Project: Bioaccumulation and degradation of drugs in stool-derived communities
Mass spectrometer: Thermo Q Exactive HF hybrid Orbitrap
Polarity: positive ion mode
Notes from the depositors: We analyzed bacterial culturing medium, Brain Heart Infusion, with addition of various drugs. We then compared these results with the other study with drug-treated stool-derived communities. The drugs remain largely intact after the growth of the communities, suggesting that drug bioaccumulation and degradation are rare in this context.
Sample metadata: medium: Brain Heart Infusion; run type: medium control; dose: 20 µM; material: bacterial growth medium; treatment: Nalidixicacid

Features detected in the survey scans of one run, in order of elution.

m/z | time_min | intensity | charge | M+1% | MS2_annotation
214.0896 | 0.34 | 1.3e8 | 1 | 11 |
141.9586 | 0.34 | 1.0e8 | 1 | 3 |
114.0915 | 0.34 | 1.6e7 | 1 | 5 |
103.9559 | 0.34 | 1.5e7 | - | - |
97.9691 | 0.34 | 1.4e7 | 1 | 2 |
121.9663 | 0.34 | 1.2e7 | - | - |
105.9540 | 0.34 | 6.6e6 | - | - |
139.9633 | 0.34 | 6.2e6 | - | - |
116.1072 | 0.34 | 6.0e6 | - | - |
123.9645 | 0.34 | 5.5e6 | - | - |
144.9821 | 0.34 | 1.7e8 | 1 | 4 |
287.8889 | 0.34 | 3.0e7 | 1 | 7 |
159.9692 | 0.34 | 2.4e7 | 1 | 3 |
305.8994 | 0.34 | 1.4e7 | 1 | 7 |
118.0864 | 0.34 | 8.5e6 | - | - |
328.9155 | 0.35 | 2.2e7 | 1 | 10 |
163.1330 | 0.35 | 7.8e6 | 1 | 10 |
139.9880 | 0.35 | 5.6e6 | - | - |
182.9852 | 0.36 | 1.2e8 | 1 | 4 |
180.9898 | 0.36 | 7.3e6 | 1 | 6 |
186.9810 | 0.36 | 6.5e6 | 1 | 5 |
132.1020 | 0.36 | 1.4e7 | - | - |
138.9954 | 0.36 | 1.1e7 | 1 | 5 |
102.1280 | 0.36 | 6.4e6 | - | - | C6H16N+
385.2455 | 0.38 | 1.8e7 | 1 | 21 | C19H37N4S2+
233.0920 | 0.40 | 1.6e9 | 1 | 13 | nalidixic acid, C12H12N2O3 [M+H]+
215.0816 | 0.40 | 5.0e7 | 1 | 15 |
255.0742 | 0.40 | 1.2e7 | 1 | 11 |
234.0898 | 0.40 | 9.9e6 | - | - |
431.2092 | 0.40 | 8.4e6 | - | - |
333.0170 | 0.40 | 7.4e6 | - | - |
328.0380 | 0.40 | 6.4e6 | - | - |
211.0866 | 0.40 | 5.0e6 | 1 | 22 |
137.1074 | 0.41 | 1.6e7 | - | - | C8H13N2+
437.1936 | 0.41 | 6.7e6 | - | - |
519.0965 | 0.41 | 6.4e6 | - | - |
390.3216 | 0.41 | 6.3e6 | 1 | 24 |
432.2384 | 0.41 | 8.1e7 | 1 | 27 |
415.2117 | 0.41 | 3.4e7 | 1 | 27 |
460.2698 | 0.41 | 2.0e7 | - | - | C26H38NO6+
199.1127 | 0.41 | 5.6e6 | - | - |
362.2903 | 0.41 | 5.5e6 | - | - |
123.0919 | 0.42 | 2.0e7 | 1 | 7 | C7H11N2+
461.2947 | 0.42 | 8.4e6 | 1 | 28 |
211.1442 | 0.43 | 1.0e8 | 1 | 12 |
109.0763 | 0.43 | 8.7e7 | 1 | 7 | C6H9N2+
110.0203 | 0.43 | 3.3e7 | - | - |
141.9587 | 0.43 | 2.7e7 | - | - |
121.0684 | 0.43 | 2.2e7 | 1 | 6 | C5H13OS+
328.9156 | 0.43 | 2.1e7 | 1 | 10 |
352.0956 | 0.43 | 1.3e7 | 1 | 17 |
287.8890 | 0.43 | 1.2e7 | 1 | 7 |
102.1281 | 0.43 | 1.1e7 | 1 | 5 | C6H16N+
84.0812 | 0.43 | 8.6e6 | - | - |
111.0920 | 0.43 | 7.3e6 | - | - |
265.0973 | 0.43 | 6.7e6 | 1 | 17 |
180.1020 | 0.43 | 6.3e6 | 1 | 10 |
154.9903 | 0.43 | 5.9e6 | - | - |
167.1180 | 0.43 | 5.9e6 | 1 | 10 |
245.1286 | 0.43 | 6.9e7 | 1 | 14 |
197.1286 | 0.43 | 4.6e7 | 1 | 10 |
345.0535 | 0.43 | 8.1e6 | 1 | 20 |
60.0450 | 0.43 | 6.4e6 | - | - |
305.8995 | 0.43 | 5.1e6 | 1 | 9 |
105.0372 | 0.44 | 1.0e7 | 1 | 4 |
144.0479 | 0.44 | 7.2e6 | - | - |
284.1395 | 0.44 | 4.8e6 | 1 | 19 |
229.1007 | 0.45 | 2.8e7 | 1 | 10 | C10H17N2O2S+
152.0707 | 0.45 | 9.4e6 | 1 | 8 | C8H10NO2+
156.1021 | 0.45 | 8.1e6 | 1 | 10 | C8H14NO2+
329.0255 | 0.45 | 4.9e6 | 1 | 13 |
153.1024 | 0.46 | 1.2e7 | 1 | 10 | C8H13N2O+
165.1024 | 0.46 | 1.1e7 | 1 | 10 | C9H13N2O+
142.0864 | 0.47 | 1.1e7 | 1 | 7 |
338.0800 | 0.47 | 7.4e6 | 1 | 16 |
122.0966 | 0.47 | 5.1e6 | 1 | 6 | C8H12N+
96.0448 | 0.47 | 6.5e6 | 1 | 6 |
74.0970 | 0.48 | 8.1e6 | - | - |
118.0865 | 0.48 | 7.3e6 | - | - |
125.0712 | 0.50 | 5.3e6 | - | - | C6H9N2O+
241.1549 | 0.51 | 1.2e7 | 1 | 13 | C12H21N2O3+
110.0204 | 0.52 | 9.8e6 | - | - |
202.1440 | 0.52 | 7.7e6 | 1 | 10 | C10H20NO3+
114.0552 | 0.52 | 7.7e6 | - | - | C5H8NO2+
98.5124 | 0.52 | 6.3e6 | - | - |
139.0867 | 0.53 | 3.2e7 | 1 | 7 | C7H11N2O+
93.0373 | 0.53 | 1.4e7 | 1 | 3 |
195.1130 | 0.53 | 1.1e7 | 1 | 10 | C10H15N2O2+
79.0217 | 0.53 | 1.6e7 | - | - |
227.1392 | 0.53 | 7.0e6 | 1 | 15 | C11H19N2O3+
181.0973 | 0.53 | 4.9e6 | 1 | 10 | C9H13N2O2+
86.0605 | 0.54 | 2.3e7 | 1 | 4 |
430.2010 | 0.54 | 1.1e7 | 1 | 20 | C19H32N3O6S+
80.0249 | 0.54 | 5.0e6 | - | - |
100.0760 | 0.55 | 1.0e8 | 1 | 5 |
261.1236 | 0.55 | 1.0e7 | 1 | 17 | cyclo(tyrosyl-prolyl), C14H16N2O3 [M+H]+
361.0484 | 0.55 | 4.8e6 | 1 | 17 |
219.9727 | 0.56 | 5.2e7 | 1 | 4 |
178.9461 | 0.56 | 1.6e7 | - | - |
61.0112 | 0.57 | 2.0e7 | - | - |
135.4995 | 0.57 | 5.9e6 | - | - |
252.1232 | 0.57 | 5.8e6 | - | - | C13H18NO4+
287.1967 | 0.57 | 5.4e6 | - | - |
79.0216 | 0.58 | 5.2e9 | 1 | 0 |
157.0428 | 0.59 | 5.5e6 | - | - |
256.9600 | 0.59 | 7.6e7 | - | - |
258.9550 | 0.59 | 6.7e6 | - | - |
254.9646 | 0.59 | 5.3e6 | - | - |
61.0112 | 0.60 | 2.2e7 | - | - |
158.0346 | 0.60 | 1.1e7 | - | - |
79.0216 | 0.61 | 5.6e9 | 1 | 3 |
80.0211 | 0.61 | 5.5e7 | 1 | 3 |
63.9982 | 0.61 | 2.8e7 | - | - |
144.9879 | 0.61 | 2.3e7 | - | - |
157.0352 | 0.61 | 8.0e8 | 1 | 4 | C4H13O2S2+
120.0480 | 0.61 | 1.1e7 | - | - |
101.0035 | 0.61 | 5.2e6 | - | - |
79.0216 | 0.63 | 5.2e9 | - | - |
61.0112 | 0.63 | 2.3e7 | - | - |
123.0555 | 0.64 | 9.6e7 | 1 | 8 | Nicotinamide, C6H6N2O [M+H]+
183.1129 | 0.64 | 7.1e6 | - | - | C9H15N2O2+
79.0216 | 0.65 | 4.7e9 | 1 | 2 |
273.9501 | 0.65 | 5.0e6 | - | - |
110.0603 | 0.67 | 3.5e7 | 1 | 7 | C6H8NO+
261.1235 | 0.69 | 2.0e7 | 1 | 15 | cyclo(tyrosyl-prolyl), C14H16N2O3 [M+H]+
199.1079 | 0.69 | 9.4e6 | 1 | 11 |
167.0816 | 0.69 | 6.2e6 | - | - | C8H11N2O2+
218.1388 | 0.69 | 6.0e6 | 1 | 12 | C10H20NO4+
79.0217 | 0.70 | 1.7e9 | - | - |
81.0175 | 0.70 | 1.0e8 | - | - |
126.0551 | 0.70 | 8.8e6 | 1 | 9 | C6H8NO2+
169.0972 | 0.70 | 7.1e6 | 1 | 10 | C8H13N2O2+
155.0816 | 0.72 | 7.2e6 | 1 | 11 |
86.0605 | 0.72 | 2.9e7 | 1 | 5 |
146.0812 | 0.72 | 2.3e7 | 1 | 6 | C6H12NO3+
80.0211 | 0.72 | 9.2e6 | - | - |
193.1700 | 0.74 | 8.0e6 | 1 | 12 | C12H21N2+
79.0217 | 0.76 | 4.0e8 | 1 | 3 |
98.0604 | 0.76 | 7.4e6 | 1 | 6 |
169.0761 | 0.76 | 4.9e6 | - | - |
182.1289 | 0.78 | 5.8e6 | 1 | 11 | C9H16N3O+
179.1543 | 0.78 | 1.4e7 | 1 | 11 |
314.2075 | 0.78 | 1.0e7 | 1 | 18 |
141.9587 | 0.78 | 8.5e6 | 1 | 3 |
182.9852 | 0.79 | 3.0e7 | 1 | 4 |
140.0707 | 0.79 | 9.2e6 | 1 | 8 | C7H10NO2+
110.0203 | 0.80 | 5.2e6 | - | - |
213.1387 | 0.81 | 7.9e6 | 1 | 16 | C14H17N2+
165.1387 | 0.82 | 2.6e7 | 1 | 10 | C10H17N2+
191.1543 | 0.82 | 9.2e6 | 1 | 11 | C12H19N2+
124.0871 | 0.83 | 6.3e6 | - | - | C6H10N3+
293.1133 | 0.84 | 6.7e6 | - | - |
199.1230 | 0.85 | 1.1e7 | 1 | 14 | C13H15N2+
185.0921 | 0.85 | 7.9e6 | 1 | 9 |
157.0972 | 0.85 | 6.2e6 | 1 | 7 | C7H13N2O2+
250.1163 | 0.86 | 8.4e6 | 1 | 10 |
151.1230 | 0.87 | 2.9e7 | - | - | C9H15N2+
88.1125 | 0.87 | 5.2e6 | - | - |
298.0969 | 0.87 | 8.8e7 | 1 | 11 | 5'-methylthioadenosine, C11H15N5O3S [M+H]+
228.1343 | 0.87 | 5.8e7 | 1 | 11 | C10H18N3O3+
211.1078 | 0.87 | 1.1e7 | 1 | 11 | C10H15N2O3+
213.1234 | 0.90 | 5.9e6 | - | - | C10H17N2O3+
185.1073 | 0.93 | 1.1e7 | 1 | 12 | C12H13N2+
61.0402 | 0.93 | 5.4e6 | - | - |
243.1340 | 0.93 | 9.0e6 | - | - | C11H19N2O4+
124.0871 | 0.93 | 7.0e6 | - | - | C6H10N3+
186.0761 | 0.93 | 6.6e6 | - | - | C8H12NO4+
262.1187 | 0.93 | 6.2e6 | 1 | 17 | C13H16N3O3+
61.0402 | 0.95 | 5.3e6 | - | - |
183.0916 | 0.96 | 5.2e6 | - | - |
220.1180 | 0.97 | 5.8e7 | 1 | 10 | pantothenic acid, C9H17NO5 [M+H]+
88.1125 | 0.98 | 5.2e6 | - | - |
242.1499 | 0.99 | 6.9e7 | 1 | 9 |
199.1078 | 0.99 | 3.7e7 | 1 | 9 | C9H15N2O3+
225.1234 | 0.99 | 1.4e7 | 1 | 11 | C11H17N2O3+
118.0864 | 0.99 | 6.4e6 | - | - |
264.1320 | 1.00 | 1.4e7 | 1 | 12 |
185.0921 | 1.02 | 1.4e7 | 1 | 8 | C8H13N2O3+
175.1078 | 1.02 | 1.3e7 | 1 | 7 |
255.0063 | 1.02 | 5.2e6 | - | - |
132.1020 | 1.03 | 2.3e7 | 1 | 6 | C6H14NO2+
411.2604 | 1.03 | 2.1e7 | 1 | 19 | C20H35N4O5+
118.0865 | 1.03 | 6.7e6 | - | - |
86.0968 | 1.03 | 6.6e6 | 1 | 6 |
276.1344 | 1.03 | 6.8e6 | 1 | 15 | C14H18N3O3+
124.0395 | 1.05 | 3.7e7 | 1 | 6 | C6H6NO2+
79.0217 | 1.06 | 5.0e7 | - | - |
214.1187 | 1.07 | 1.2e7 | 1 | 9 | C9H16N3O3+
330.2025 | 1.07 | 1.2e7 | - | - | C15H28N3O5+
102.1280 | 1.07 | 1.1e7 | 1 | 7 | C6H16N+
427.2553 | 1.07 | 9.1e6 | 1 | 23 |
140.0819 | 1.07 | 9.1e6 | - | - | C6H10N3O+
88.1125 | 1.07 | 5.1e6 | - | - |
215.1391 | 1.07 | 4.9e6 | 1 | 12 |
246.0908 | 1.08 | 5.8e6 | - | - | C9H16N3O3S+
227.1027 | 1.08 | 4.0e7 | 1 | 11 |
209.0921 | 1.09 | 8.8e6 | 1 | 13 | C10H13N2O3+
124.0871 | 1.10 | 7.9e6 | - | - | C6H10N3+
150.0775 | 1.10 | 6.8e6 | 1 | 6 |
195.1493 | 1.10 | 5.3e6 | 1 | 12 | C11H19N2O+
137.1074 | 1.11 | 1.8e7 | - | - | C8H13N2+
79.0217 | 1.12 | 5.1e7 | - | - |
229.1184 | 1.12 | 5.3e6 | 1 | 10 |
170.0812 | 1.14 | 2.3e7 | 1 | 8 | C8H12NO3+
184.1081 | 1.14 | 1.1e7 | - | - | C8H14N3O2+
178.1339 | 1.14 | 1.1e7 | 1 | 10 | C10H16N3+
171.0765 | 1.14 | 6.7e6 | 1 | 6 |
213.1063 | 1.14 | 6.6e6 | 1 | 11 |
158.0812 | 1.14 | 5.1e6 | 1 | 6 | C7H12NO3+
74.0969 | 1.14 | 5.1e6 | - | - |
226.1187 | 1.15 | 1.8e7 | 1 | 12 | C10H16N3O3+
212.1030 | 1.16 | 6.7e7 | - | - | C9H14N3O3+
195.0765 | 1.16 | 2.5e7 | 1 | 9 | C9H11N2O3+
181.0972 | 1.18 | 8.5e6 | 1 | 9 | C9H13N2O2+
245.0955 | 1.19 | 5.9e7 | 1 | 10 | C10H17N2O3S+
137.1074 | 1.19 | 3.7e7 | - | - |
124.0871 | 1.19 | 9.1e6 | - | - | C6H10N3+
79.0216 | 1.20 | 4.0e7 | - | - |
137.1074 | 1.21 | 4.0e7 | 1 | 8 | C8H13N2+
290.1533 | 1.21 | 4.9e6 | - | - | C12H24N3O3S+
79.0217 | 1.22 | 3.4e7 | - | - |
196.1697 | 1.22 | 1.9e7 | - | - | C12H22NO+
149.1074 | 1.22 | 9.4e6 | 1 | 10 | C9H13N2+
88.1125 | 1.22 | 7.2e6 | 1 | 6 |
111.0919 | 1.22 | 5.1e6 | 1 | 6 | C6H11N2+
276.1344 | 1.25 | 3.9e7 | 1 | 16 | C14H18N3O3+
228.1343 | 1.25 | 7.9e6 | 1 | 9 | C10H18N3O3+
259.1078 | 1.25 | 4.8e6 | - | - |
86.0604 | 1.28 | 1.0e7 | 1 | 5 | C4H8NO+
147.0764 | 1.28 | 9.3e6 | 1 | 6 |
206.1024 | 1.29 | 1.4e7 | 1 | 9 | C8H16NO5+
79.0216 | 1.30 | 3.6e7 | - | - |
124.0871 | 1.30 | 9.8e6 | - | - |
183.1128 | 1.30 | 7.3e6 | 1 | 10 |
102.1280 | 1.30 | 6.7e6 | - | - | C6H16N+
118.0864 | 1.34 | 6.0e6 | - | - |
167.1179 | 1.35 | 5.4e6 | 1 | 10 | C9H15N2O+
79.0217 | 1.36 | 3.1e7 | - | - |
123.0918 | 1.37 | 3.0e7 | 1 | 7 | C7H11N2+
135.0918 | 1.39 | 8.5e6 | 1 | 9 |
118.0865 | 1.39 | 8.5e6 | - | - |
79.0217 | 1.40 | 2.8e7 | - | - |
427.2553 | 1.40 | 6.5e6 | 1 | 24 | C20H35N4O6+
227.1027 | 1.40 | 2.7e7 | 1 | 10 |
234.0850 | 1.42 | 6.0e6 | - | - | C9H13N3NaO3+
212.1030 | 1.45 | 7.0e7 | 1 | 10 | C9H14N3O3+
158.0813 | 1.45 | 3.8e7 | 1 | 7 | C7H12NO3+
195.0765 | 1.45 | 5.3e6 | 1 | 8 | C9H11N2O3+
184.0639 | 1.51 | 3.2e7 | 1 | 5 | C5H14NO4S+
198.1853 | 1.51 | 8.1e6 | - | - | C12H24NO+
79.0217 | 1.54 | 3.3e7 | - | - |
245.0956 | 1.56 | 3.4e7 | 1 | 10 | C10H17N2O3S+
88.1125 | 1.56 | 1.4e7 | 1 | 6 | C5H14N+
124.0871 | 1.56 | 1.2e7 | 1 | 6 | C6H10N3+
136.0618 | 1.57 | 3.1e7 | - | - | C5H6N5+
226.1187 | 1.57 | 1.3e7 | 1 | 11 | C10H16N3O3+
102.1280 | 1.58 | 7.3e6 | - | - | C6H16N+
109.0763 | 1.60 | 1.9e7 | - | - | C6H9N2+
137.0652 | 1.60 | 1.6e7 | - | - |
328.1868 | 1.62 | 9.1e6 | 1 | 15 | C15H26N3O5+
88.1125 | 1.62 | 7.6e6 | - | - | C5H14N+
136.0618 | 1.62 | 3.7e8 | 1 | 6 | C5H6N5+
102.1281 | 1.62 | 9.0e6 | - | - | C6H16N+
378.1886 | 1.64 | 1.1e7 | 1 | 17 |
485.2609 | 1.64 | 8.5e6 | 1 | 24 |
153.1023 | 1.64 | 6.9e6 | 1 | 9 | C8H13N2O+
137.0589 | 1.64 | 6.7e6 | 1 | 7 |
243.1340 | 1.65 | 5.8e7 | 1 | 12 |
122.0966 | 1.65 | 2.3e7 | 1 | 8 | C8H12N+
137.0458 | 1.65 | 1.2e7 | - | - |
194.1653 | 1.65 | 7.2e6 | 1 | 13 | C11H20N3+
105.0702 | 1.66 | 2.6e7 | 1 | 8 | C8H9+
79.0217 | 1.66 | 2.5e7 | - | - |
186.0873 | 1.66 | 5.0e6 | 1 | 7 | C7H12N3O3+
219.0798 | 1.67 | 1.5e7 | 1 | 10 | C8H15N2O3S+
272.1003 | 1.67 | 1.3e7 | 1 | 11 |
137.0458 | 1.70 | 2.0e8 | 1 | 5 |
164.0819 | 1.70 | 3.2e7 | 1 | 9 | C8H10N3O+
404.1427 | 1.70 | 3.1e7 | 1 | 17 |
206.1024 | 1.70 | 1.2e7 | 1 | 9 | C8H16NO5+
163.1329 | 1.70 | 7.0e6 | - | - |
88.1125 | 1.70 | 6.9e6 | - | - |
268.1041 | 1.71 | 4.7e8 | 1 | 11 |
200.1030 | 1.71 | 9.3e6 | 1 | 11 | C8H14N3O3+
74.0969 | 1.71 | 7.0e6 | 1 | 4 |
183.0765 | 1.71 | 6.1e6 | - | - |
250.1048 | 1.72 | 1.0e7 | 1 | 11 |
95.0607 | 1.74 | 1.5e7 | 1 | 5 |
67.0252 | 1.74 | 5.4e6 | - | - |
381.1630 | 1.74 | 5.1e6 | - | - |
114.0664 | 1.75 | 1.5e9 | 1 | 0 | C4H8N3O+
115.0697 | 1.75 | 6.6e7 | 1 | 2 |
129.1023 | 1.75 | 1.3e7 | 1 | 8 | C6H13N2O+
88.1125 | 1.75 | 8.4e6 | - | - |
223.1441 | 1.75 | 5.1e6 | 1 | 10 | C12H19N2O2+
83.0608 | 1.75 | 5.0e6 | - | - |
227.1251 | 1.76 | 3.1e8 | 1 | 8 | C8H15N6O2+
115.0635 | 1.76 | 1.5e7 | 1 | 6 |
228.1222 | 1.76 | 6.6e6 | - | - |
214.0897 | 1.76 | 3.7e7 | - | - |
117.0852 | 1.76 | 7.2e6 | - | - |
172.1193 | 1.76 | 6.4e6 | - | - | C6H14N5O+
99.0920 | 1.76 | 5.9e6 | - | - | C5H11N2+
84.0812 | 1.77 | 9.9e6 | - | - |
102.1280 | 1.78 | 1.6e7 | 1 | 6 | C6H16N+
86.0968 | 1.78 | 1.0e7 | 1 | 7 |
104.0869 | 1.78 | 5.3e6 | - | - |
84.0812 | 1.79 | 1.1e7 | 1 | 5 |
60.0449 | 1.79 | 4.9e6 | - | - |
167.0928 | 1.79 | 9.2e6 | - | - | C7H11N4O+
104.0894 | 1.79 | 7.4e6 | 1 | 12 |
104.1125 | 1.79 | 7.3e6 | - | - |
113.1637 | 1.80 | 1.5e7 | 1 | 6 |
167.1179 | 1.80 | 5.3e6 | - | - |
104.1072 | 1.82 | 2.5e9 | 1 | 0 | C5H14NO [M]+
105.1106 | 1.82 | 1.4e8 | 1 | 2 |
118.0865 | 1.85 | 5.5e6 | - | - |
139.0866 | 1.85 | 5.1e6 | 1 | 10 | C7H11N2O+
409.2446 | 1.86 | 5.7e6 | 1 | 23 | C20H33N4O5+
140.0819 | 1.86 | 8.1e6 | - | - |
88.1125 | 1.88 | 9.7e6 | 1 | 6 |
211.1190 | 1.88 | 6.4e6 | 1 | 11 | C9H15N4O2+
194.1652 | 1.88 | 1.9e7 | 1 | 11 | C11H20N3+
166.0724 | 1.90 | 1.5e7 | 1 | 7 |
124.0871 | 1.90 | 1.3e7 | - | - | C6H10N3+
154.0723 | 1.90 | 1.6e7 | 1 | 6 | C5H7N5O [M+H]+
277.1183 | 1.90 | 1.3e7 | 1 | 15 |
358.2700 | 1.90 | 1.0e7 | 1 | 18 |
602.2645 | 1.90 | 7.0e6 | 1 | 34 | C29H40N5O7S+
340.1868 | 1.90 | 6.4e6 | 1 | 19 |
88.0760 | 1.90 | 5.7e6 | 1 | 4 |
85.1325 | 1.91 | 2.7e7 | 1 | 4 |
292.1291 | 1.91 | 1.2e7 | 1 | 15 | C14H18N3O4+
314.1710 | 1.91 | 8.9e6 | 1 | 15 | C14H24N3O5+
156.1132 | 1.91 | 6.5e6 | 1 | 7 | C7H14N3O+
273.1598 | 1.92 | 5.1e6 | 1 | 16 | C16H21N2O2+
279.1704 | 1.92 | 1.8e7 | 1 | 16 |
229.1183 | 1.93 | 7.7e7 | 1 | 11 | C10H17N2O4+
457.2295 | 1.93 | 1.6e7 | 1 | 23 | C20H33N4O8+
121.0650 | 1.93 | 9.6e6 | 1 | 8 | C8H9O+
174.1125 | 1.93 | 8.7e6 | 1 | 7 | C8H16NO3+
251.1503 | 1.94 | 7.2e7 | - | - |
316.1293 | 1.95 | 2.1e7 | - | - |
376.2233 | 1.95 | 1.4e7 | 1 | 22 |
74.0717 | 1.95 | 9.0e6 | - | - |
132.1020 | 1.96 | 1.1e7 | - | - | C6H14NO2+
183.1129 | 1.97 | 1.3e7 | 1 | 9 |
255.1704 | 1.97 | 1.5e7 | 1 | 13 | C13H23N2O3+
209.1286 | 1.97 | 1.0e7 | 1 | 11 | C11H17N2O2+
112.0872 | 1.97 | 9.9e6 | - | - |
126.0664 | 1.97 | 5.5e6 | - | - |
70.0656 | 1.98 | 1.7e7 | 1 | 6 |
194.1653 | 1.98 | 1.5e7 | 1 | 11 | C11H20N3+
344.2546 | 1.99 | 1.2e7 | 1 | 19 |
211.1441 | 1.99 | 7.4e6 | 1 | 14 |
251.1502 | 1.99 | 2.7e8 | 1 | 13 |
130.0976 | 1.99 | 2.4e8 | 1 | 0 |
112.0872 | 1.99 | 2.5e7 | 1 | 5 |
127.1231 | 1.99 | 1.6e7 | 1 | 9 |
131.1009 | 1.99 | 1.3e7 | - | - |
289.1547 | 1.99 | 8.7e6 | 1 | 14 | C16H21N2O3+
84.0812 | 2.00 | 7.0e6 | 1 | 7 |
746.4196 | 2.00 | 4.9e6 | 1 | 44 |
496.2768 | 2.01 | 4.0e7 | 1 | 27 | C23H38N5O7+
79.0217 | 2.01 | 1.2e7 | - | - |
139.0866 | 2.01 | 5.0e6 | 1 | 9 |
308.1717 | 2.02 | 2.1e7 | 1 | 14 |
112.0508 | 2.03 | 4.7e7 | 1 | 4 |
180.1495 | 2.03 | 6.7e6 | 1 | 11 | C10H18N3+
356.2292 | 2.03 | 5.7e6 | 1 | 18 |
245.1860 | 2.03 | 1.6e8 | 1 | 13 | C12H25N2O3+
74.0605 | 2.03 | 2.9e7 | 1 | 3 |
317.1344 | 2.03 | 9.1e6 | 1 | 15 | C13H21N2O7+
197.1285 | 2.03 | 5.1e6 | 1 | 10 | C10H17N2O2+
473.2761 | 2.04 | 3.1e7 | 1 | 29 | C25H37N4O5+
342.2388 | 2.04 | 1.1e7 | 1 | 21 | diprotin A, C17H31N3O4 [M+H]+
889.4819 | 2.05 | 1.3e7 | 1 | 50 |
79.0217 | 2.05 | 1.1e7 | - | - |
318.2176 | 2.05 | 6.8e6 | 1 | 19 |
285.1346 | 2.06 | 2.3e7 | 1 | 15 |
265.1547 | 2.06 | 7.9e6 | 1 | 16 |
237.1347 | 2.06 | 8.3e6 | 1 | 10 | C11H17N4O2+
308.1718 | 2.08 | 1.3e7 | 1 | 14 |
79.0217 | 2.08 | 1.1e7 | - | - |
269.1068 | 2.08 | 1.4e7 | 1 | 11 | C11H17N4O2S+
242.1135 | 2.08 | 6.8e6 | 1 | 10 | C10H16N3O4+
279.1704 | 2.09 | 2.4e7 | 1 | 16 |
261.0905 | 2.09 | 1.4e7 | 1 | 10 | C10H17N2O4S+
330.2388 | 2.09 | 7.5e6 | 1 | 16 |
318.1813 | 2.10 | 5.5e6 | 1 | 16 |
427.2916 | 2.11 | 2.0e7 | 1 | 24 | C21H39N4O5+
505.3022 | 2.11 | 9.6e6 | 1 | 31 |
137.0458 | 2.11 | 7.4e6 | 1 | 7 |
263.1424 | 2.11 | 5.7e6 | 1 | 12 | C11H22N2O3S [M+H]+
661.4032 | 2.11 | 7.0e6 | 1 | 40 | C32H53N8O7+
235.1188 | 2.12 | 1.4e9 | 1 | 12 |
236.1163 | 2.12 | 1.6e7 | - | - |
469.2307 | 2.12 | 9.7e6 | 1 | 27 | C22H29N8O4+
237.1346 | 2.13 | 2.2e7 | 1 | 10 |
160.1333 | 2.13 | 1.7e7 | 1 | 9 | C8H18NO2+
